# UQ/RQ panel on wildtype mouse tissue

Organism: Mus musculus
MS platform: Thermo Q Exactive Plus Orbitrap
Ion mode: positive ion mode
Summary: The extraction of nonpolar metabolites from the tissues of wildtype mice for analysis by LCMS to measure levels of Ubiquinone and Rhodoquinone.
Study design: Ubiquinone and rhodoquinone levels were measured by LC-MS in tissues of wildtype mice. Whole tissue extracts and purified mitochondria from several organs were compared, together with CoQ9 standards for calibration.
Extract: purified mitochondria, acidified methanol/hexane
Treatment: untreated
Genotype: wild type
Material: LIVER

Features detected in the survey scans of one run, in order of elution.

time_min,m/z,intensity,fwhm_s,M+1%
8.94,731.488,1.8e4,3,-
8.95,833.582,1.9e4,6,-
8.95,661.509,1.7e4,1,-
8.95,934.693,1.7e4,2,-
8.95,925.748,2.5e4,3,-
8.95,936.714,2.4e4,25,-
8.96,871.725,2.7e4,4,37
8.96,710.512,2.1e4,30,-
8.96,751.534,1.8e4,2,-
8.96,879.603,1.8e4,3,-
8.96,891.689,5.3e4,76,-
8.96,941.706,3.1e4,14,-
8.96,945.725,2.3e4,6,-
8.96,785.578,1.8e4,3,-
8.96,882.661,1.7e4,2,-
8.96,899.734,1.7e4,7,-
8.97,610.615,4.6e4,12,-
8.98,610.631,4.9e4,3,-
8.98,885.695,3.2e4,21,-
8.98,868.696,3.0e4,11,-
8.98,729.411,2.9e4,9,-
8.98,884.682,2.4e4,3,-
8.98,638.616,2.1e4,2,-
8.98,939.724,2.1e4,4,-
8.98,841.675,1.8e4,12,63
8.98,865.674,2.8e4,10,58
8.98,899.749,1.9e4,7,-
8.98,788.610,1.9e4,14,57
8.98,931.686,1.9e4,7,-
8.99,883.677,4.1e4,57,-
8.99,892.688,3.5e4,83,-
8.99,908.684,2.3e4,6,-
8.99,889.664,2.0e4,4,54
8.99,730.569,1.9e4,1,-
8.99,935.709,4.2e4,40,-
8.99,937.711,3.6e4,13,58
8.99,912.714,3.5e4,18,90
8.99,943.714,3.1e4,37,73
8.99,835.581,2.4e4,14,71
8.99,927.720,2.2e4,4,50
8.99,645.507,2.0e4,12,-
8.99,732.560,2.0e4,7,-
8.99,934.701,2.0e4,3,-
8.99,781.557,1.7e4,10,-
9.00,617.470,1.8e4,17,-
9.01,701.408,5.7e4,3,33
9.01,918.709,2.9e4,1,-
9.01,915.697,2.1e4,1,50
9.01,730.564,1.9e4,14,-
9.01,748.552,2.1e4,16,-
9.02,817.445,2.0e4,7,-
9.04,898.757,2.2e4,1,-
9.04,727.464,1.7e4,2,-
9.04,944.722,1.7e4,8,-
9.05,939.727,1.9e4,1,-
9.05,841.681,1.7e4,6,-
9.05,669.422,1.9e4,36,-
9.06,701.410,3.1e4,5,-
9.06,841.668,2.0e4,1,-
9.06,788.611,1.8e4,3,-
9.06,629.503,1.8e4,13,-
9.07,785.580,1.8e4,5,-
9.07,661.499,2.0e4,7,-
9.07,834.590,1.8e4,4,-
9.08,908.676,1.9e4,1,-
9.08,939.720,1.8e4,5,-
9.08,729.418,2.8e4,1,-
9.08,868.697,2.5e4,5,-
9.08,908.690,2.2e4,1,-
9.08,632.648,2.0e4,14,-
9.08,677.476,1.7e4,1,-
9.08,871.728,2.2e4,5,-
9.08,833.578,1.8e4,2,-
9.08,881.635,1.7e4,2,-
9.09,638.619,2.0e4,3,-
9.09,762.561,1.7e4,24,-
9.10,879.608,1.9e4,3,-
9.10,601.471,2.1e4,5,28
9.10,731.486,1.8e4,4,-
9.10,751.531,1.9e4,7,-
9.10,690.526,1.7e4,29,-
9.11,871.733,1.9e4,2,64
9.11,881.633,1.7e4,1,-
9.11,614.485,2.1e4,2,-
9.11,656.526,1.7e4,5,-
9.11,939.733,1.8e4,2,73
9.11,879.621,1.7e4,1,-
9.12,727.459,2.2e4,25,-
9.12,785.585,1.8e4,4,-
9.13,610.616,4.4e4,4,-
9.13,661.504,2.1e4,5,-
9.13,679.483,2.9e4,52,-
9.13,638.602,1.8e4,1,-
9.13,924.747,2.2e4,2,-
9.13,833.595,2.1e4,2,-
9.14,810.561,2.6e4,23,-
9.14,871.725,2.5e4,8,-
9.14,899.748,1.9e4,4,-
9.14,884.686,2.5e4,7,-
9.14,881.633,2.1e4,3,-
9.15,881.647,2.3e4,2,-
9.15,889.670,2.1e4,8,-
9.15,886.703,2.0e4,14,-
9.15,767.527,1.8e4,7,-
9.15,927.711,1.8e4,5,-
9.15,908.685,2.4e4,25,-
9.15,796.527,1.9e4,7,-
9.15,744.575,1.8e4,23,-
9.15,925.734,2.0e4,2,-
9.15,792.568,1.7e4,4,-
9.16,638.617,2.0e4,3,-
9.17,710.507,2.1e4,2,-
9.17,731.485,1.9e4,21,-
9.17,761.593,1.8e4,4,-
9.18,936.714,2.2e4,17,-
9.18,832.586,2.1e4,13,-
9.18,841.681,2.1e4,8,-
9.18,931.673,2.1e4,1,44
9.18,934.699,2.3e4,5,-
9.18,891.689,5.8e4,36,-
9.18,907.675,5.1e4,54,-
9.18,898.748,4.2e4,13,-
9.18,912.710,3.6e4,37,-
9.18,868.698,3.5e4,17,-
9.18,631.551,3.2e4,44,-
9.18,915.692,3.2e4,3,-
9.18,941.701,3.2e4,9,63
9.18,870.717,3.1e4,15,-
9.18,884.687,3.0e4,23,-
9.18,865.674,2.9e4,15,-
9.18,759.577,2.4e4,11,-
9.18,905.640,2.2e4,3,-
9.18,969.722,2.1e4,6,-
9.18,944.713,2.1e4,4,94
9.18,767.528,1.8e4,4,-
9.18,773.449,1.8e4,2,-
9.18,953.802,1.7e4,1,54
9.18,727.465,1.7e4,2,-
9.20,937.699,2.6e4,3,-
9.20,788.613,1.8e4,15,-
9.20,913.701,2.6e4,2,-
9.20,881.642,2.2e4,3,-
9.20,833.577,1.9e4,3,-
9.21,649.445,1.8e4,10,-
9.21,661.504,2.0e4,7,-
9.21,939.729,1.8e4,1,-
9.21,866.679,1.7e4,5,-
9.22,835.575,2.1e4,1,-
9.22,730.565,2.0e4,28,-
9.22,786.599,1.7e4,6,-
9.22,879.605,1.9e4,8,-
9.23,808.574,2.1e4,22,-
9.23,710.512,2.0e4,18,-
9.23,785.583,2.0e4,6,-
9.23,834.591,1.9e4,4,-
9.23,768.544,1.7e4,7,-
9.23,792.559,1.7e4,2,-
9.23,829.545,1.8e4,9,-
9.24,601.471,1.8e4,7,-
9.25,732.557,2.1e4,12,-
9.25,649.446,1.8e4,6,-
9.25,645.508,1.8e4,18,-
9.26,939.717,1.7e4,3,-
9.26,834.591,2.0e4,6,-
9.26,953.801,1.8e4,1,62
9.27,661.504,2.4e4,24,-
9.28,833.577,1.8e4,3,-
9.29,885.696,3.9e4,34,-
9.29,751.529,2.1e4,13,-
9.29,793.579,1.8e4,3,-
9.29,792.577,1.7e4,2,-
9.30,788.895,2.1e4,36,-
9.30,686.545,2.1e4,44,-
9.31,924.756,3.2e4,29,-
9.31,941.700,2.5e4,10,-
9.31,835.586,2.3e4,7,70
9.31,939.721,1.9e4,3,-
9.31,916.682,1.8e4,3,-
9.31,925.740,1.8e4,1,-
9.31,792.570,1.7e4,4,-
9.31,785.588,1.7e4,3,-
9.31,791.545,1.7e4,8,-
9.31,682.486,1.8e4,17,-
9.32,832.583,2.2e4,5,-
9.33,748.549,1.8e4,2,-
9.33,870.716,3.3e4,11,77
9.33,833.577,2.2e4,5,-
9.33,796.529,2.2e4,13,-
9.35,726.457,2.3e4,13,-
9.35,833.591,1.9e4,5,-
9.36,832.578,2.2e4,1,-
9.36,865.673,2.5e4,8,-
9.36,645.504,1.7e4,4,-
9.36,768.548,1.7e4,8,-
9.36,841.676,1.7e4,6,56
9.36,865.680,2.0e4,3,-
9.36,638.617,2.0e4,1,54
9.36,938.712,1.8e4,1,-
9.37,913.711,3.3e4,30,-
9.37,925.733,1.8e4,4,67
9.37,829.540,1.8e4,2,-
9.37,879.600,1.7e4,2,-
9.37,770.579,1.7e4,4,-
9.37,785.580,2.0e4,6,-
9.38,762.562,1.7e4,6,-
9.38,944.719,1.8e4,10,-
9.39,936.718,1.7e4,3,-
9.39,937.699,2.4e4,1,-
9.39,751.526,1.9e4,4,-
9.40,732.555,2.2e4,18,-
9.40,854.575,1.8e4,13,-
9.41,632.649,2.0e4,21,-
9.41,768.556,2.0e4,2,-
9.41,748.558,1.8e4,2,-
9.41,792.572,1.7e4,4,-
9.41,649.440,1.9e4,3,-
9.41,938.707,1.7e4,3,-
9.41,689.526,1.7e4,10,-
9.42,767.530,1.8e4,11,-
9.42,809.576,1.8e4,6,-
9.42,939.723,2.2e4,5,-
9.42,863.627,1.9e4,2,-
9.42,829.543,1.8e4,5,-
9.42,793.568,1.8e4,2,-
9.42,866.684,1.7e4,7,-
9.42,937.705,3.0e4,3,-
9.43,835.584,2.3e4,7,-
9.43,751.524,2.2e4,3,-
9.43,785.579,2.1e4,3,-
9.43,879.610,2.0e4,7,-
9.43,925.740,1.9e4,3,-
9.43,938.723,1.9e4,4,-
9.43,861.599,1.8e4,4,-
9.43,701.408,4.2e4,31,-
9.44,793.583,1.9e4,3,-
9.44,638.602,2.4e4,2,-
9.44,702.534,1.7e4,6,-
9.45,865.683,1.8e4,1,-
9.46,881.640,2.4e4,9,-
9.46,939.719,1.9e4,3,-
9.46,753.518,1.7e4,9,-
9.47,915.689,2.8e4,9,70
9.47,934.703,2.1e4,18,-
9.47,785.588,2.0e4,2,-
9.47,879.600,1.8e4,2,-
9.47,924.747,1.7e4,2,-
9.47,811.578,1.7e4,7,-
9.47,686.435,3.5e4,39,-
9.47,673.537,1.7e4,5,-
9.48,702.538,1.7e4,2,-
9.48,726.452,1.7e4,1,-
9.48,690.524,1.7e4,11,-
9.49,941.695,1.9e4,1,-
9.49,785.580,1.8e4,2,-
9.50,865.682,2.1e4,2,-
9.50,882.663,1.7e4,9,-
9.50,938.717,1.7e4,1,-
9.51,937.717,3.5e4,15,-
9.51,832.586,2.5e4,14,-
9.51,835.581,2.2e4,7,-
9.51,939.730,1.9e4,2,67
9.51,791.539,1.7e4,2,-
9.52,702.537,1.9e4,2,-
9.52,931.692,1.8e4,1,-
9.52,649.444,1.7e4,5,44
9.52,697.655,1.7e4,36,-
9.52,871.732,1.8e4,1,-
9.52,809.579,1.7e4,7,-
9.53,908.687,2.5e4,11,-
9.53,941.704,2.4e4,12,-
9.53,871.722,2.3e4,5,62
9.53,924.759,2.1e4,3,-
9.53,669.625,2.0e4,35,-
9.53,945.730,1.9e4,2,-
9.53,944.719,1.8e4,13,-
9.53,704.518,1.9e4,24,-
9.54,669.416,1.9e4,2,43
9.54,925.723,1.7e4,2,-
9.54,881.650,2.2e4,4,-
9.54,833.587,2.2e4,3,-
9.54,601.477,2.0e4,2,-
9.54,605.421,1.9e4,10,-
9.54,669.425,1.9e4,3,-
9.54,727.458,1.8e4,4,41
9.54,788.612,1.7e4,5,-
9.54,865.672,2.5e4,5,-
9.54,936.714,2.3e4,13,-
9.54,768.549,1.8e4,10,-
9.54,898.748,3.2e4,22,-
9.54,726.457,2.1e4,12,-
9.54,829.546,1.9e4,9,-
9.55,792.567,1.8e4,7,-
9.55,682.489,1.7e4,9,-
9.56,796.528,1.8e4,10,-
9.56,915.690,2.5e4,12,-
9.56,884.691,2.3e4,4,-
9.56,871.726,2.2e4,10,-
9.56,841.677,1.7e4,5,-
9.56,702.526,1.7e4,2,-
9.56,933.696,3.0e4,38,-
9.56,723.509,2.7e4,51,-
9.56,630.622,2.6e4,11,-
9.56,881.642,2.1e4,2,-
9.56,748.560,2.1e4,3,-
9.56,866.683,2.0e4,3,-
9.56,931.680,2.0e4,8,-
9.56,811.573,1.8e4,8,-
9.57,935.711,4.3e4,25,-
9.57,910.699,3.6e4,25,-
9.57,918.703,3.0e4,5,-
9.57,868.700,2.9e4,23,-
9.57,945.735,2.0e4,1,-
9.57,939.727,2.2e4,9,-
9.57,638.618,2.1e4,1,-
9.57,879.606,2.1e4,8,-
9.57,793.578,1.9e4,6,45
9.57,899.747,1.8e4,2,-
9.57,791.548,1.7e4,21,-
9.57,710.513,1.8e4,9,-
9.58,658.510,2.3e4,12,-
9.58,649.454,1.9e4,2,-
9.59,835.589,2.0e4,1,-
9.59,832.592,2.1e4,2,-
9.60,761.591,1.7e4,8,-
9.60,702.536,1.7e4,4,-
9.61,611.623,2.0e4,1,-
9.62,881.650,1.9e4,3,-
9.62,732.561,1.7e4,3,-
9.62,945.731,1.7e4,3,-
9.62,751.527,2.1e4,12,-
9.62,610.616,4.3e4,31,-
9.62,697.657,1.8e4,9,-
9.62,809.579,1.7e4,4,-
9.63,731.484,2.0e4,8,-
9.63,601.474,1.7e4,4,-
9.63,748.547,1.7e4,1,-
9.63,885.697,3.0e4,6,-
9.63,918.705,2.9e4,5,-
9.63,879.599,1.7e4,1,-
9.63,945.719,1.7e4,3,-
9.64,924.759,2.0e4,8,-
9.65,792.568,1.8e4,3,-
9.65,879.610,2.1e4,3,-
9.66,925.747,1.9e4,2,-
9.66,768.544,1.8e4,2,-
9.66,638.619,2.4e4,6,-
9.66,731.480,2.1e4,3,-
9.66,751.530,1.8e4,4,-
9.66,881.641,2.2e4,4,-
9.66,661.499,1.7e4,1,43
9.67,938.724,2.1e4,12,-
9.67,640.592,2.3e4,12,-
9.68,727.461,2.1e4,9,-
9.68,746.560,1.9e4,7,-
9.68,889.669,1.9e4,15,-
9.68,841.670,1.8e4,2,-
9.68,967.702,1.8e4,4,-
9.68,632.647,1.7e4,1,-
9.68,925.739,1.7e4,1,-
9.68,704.520,1.7e4,3,-
9.69,630.623,2.7e4,2,-
9.69,645.506,2.0e4,10,-
9.69,661.501,1.8e4,1,60
9.69,729.420,2.8e4,5,-
9.69,931.688,2.0e4,1,50
9.69,882.670,1.7e4,2,-
9.69,899.735,1.7e4,1,-
9.69,688.525,3.0e4,84,45
9.69,884.685,2.4e4,5,-
9.69,865.679,2.3e4,10,-
9.69,649.443,1.8e4,2,-
9.69,616.588,5.8e4,47,-
9.69,660.494,2.5e4,55,-
9.69,605.418,1.9e4,1,-
9.70,608.388,4.2e4,1,-
9.70,855.570,2.9e4,1,-
9.70,704.519,2.6e4,1,44
9.70,687.431,1.8e4,1,-
9.70,657.371,1.7e4,1,-
9.70,652.412,3.8e4,1,-
9.70,611.621,3.4e4,8,-
9.70,898.749,3.1e4,6,51
9.70,912.736,2.5e4,1,-
9.70,642.373,2.2e4,3,-
9.70,696.436,2.1e4,1,-
9.70,669.425,2.0e4,7,-
9.70,788.622,5.7e4,2,-
9.70,811.026,5.4e4,3,-
9.70,814.511,4.8e4,1,81
9.70,638.658,4.7e4,2,-
9.70,750.521,3.5e4,1,-
9.70,719.539,2.9e4,1,-
9.70,639.653,2.6e4,1,-
9.70,843.490,2.2e4,1,-
9.70,849.039,2.0e4,1,-
9.71,835.029,5.2e4,1,75
9.71,937.516,4.5e4,1,-
9.71,823.035,4.5e4,5,-
9.71,986.427,3.6e4,3,-
9.71,793.031,3.1e4,2,-
